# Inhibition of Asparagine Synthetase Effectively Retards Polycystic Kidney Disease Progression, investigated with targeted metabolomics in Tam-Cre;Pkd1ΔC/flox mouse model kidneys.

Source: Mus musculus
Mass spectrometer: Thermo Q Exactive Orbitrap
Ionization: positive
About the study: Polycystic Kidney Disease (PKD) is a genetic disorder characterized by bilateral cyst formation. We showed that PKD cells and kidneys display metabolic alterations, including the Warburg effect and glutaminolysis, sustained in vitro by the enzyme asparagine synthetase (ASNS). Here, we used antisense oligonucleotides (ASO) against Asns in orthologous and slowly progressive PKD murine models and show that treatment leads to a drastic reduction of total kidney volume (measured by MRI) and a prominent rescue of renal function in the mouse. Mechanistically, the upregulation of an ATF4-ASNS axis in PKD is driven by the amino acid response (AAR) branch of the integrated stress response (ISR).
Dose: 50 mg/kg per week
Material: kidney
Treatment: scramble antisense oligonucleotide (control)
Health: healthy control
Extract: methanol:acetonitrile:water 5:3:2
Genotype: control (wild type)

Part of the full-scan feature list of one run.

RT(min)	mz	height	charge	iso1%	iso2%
3.79	445.203	1.9e5	-	-	-
3.79	120.526	1.2e6	-	-	-
3.79	108.518	1.2e6	-	-	-
3.79	133.033	1.2e6	-	-	-
3.79	153.993	1.0e6	-	-	-
3.79	175.492	8.7e5	-	-	-
3.79	187.981	8.3e5	-	-	-
3.79	478.330	6.4e5	-	-	-
3.79	425.756	5.6e5	-	-	-
3.79	121.023	5.2e5	-	-	-
3.79	94.547	5.1e5	-	-	-
3.79	423.260	5.1e5	-	-	-
3.79	119.515	4.4e5	-	-	-
3.79	313.929	4.4e5	-	-	-
3.79	125.972	4.2e5	-	-	-
3.79	203.022	4.1e5	-	-	-
3.79	725.531	3.7e5	-	-	-
3.79	390.727	3.7e5	-	-	-
3.79	182.980	3.6e5	-	-	-
3.79	154.979	3.6e5	-	-	-
3.79	410.732	3.4e5	-	-	-
3.79	152.047	3.1e5	-	-	-
3.79	129.525	3.0e5	-	-	-
3.79	133.975	2.8e5	-	-	-
3.79	428.771	2.7e5	-	-	-
3.79	394.748	2.5e5	-	-	-
3.79	133.030	1.9e5	-	-	-
3.79	420.764	1.4e6	-	-	-
3.79	438.298	1.2e6	-	-	-
3.79	140.962	1.1e6	-	-	-
3.79	108.023	1.0e6	-	-	-
3.79	172.977	8.8e5	-	-	-
3.79	196.994	8.4e5	-	-	-
3.79	436.766	7.6e5	2	56	-
3.79	163.984	6.5e5	-	-	-
3.79	411.758	6.5e5	-	-	-
3.79	131.022	6.1e5	-	-	-
3.79	96.515	6.0e5	-	-	-
3.79	130.035	5.2e5	-	-	-
3.79	114.526	4.5e5	-	-	-
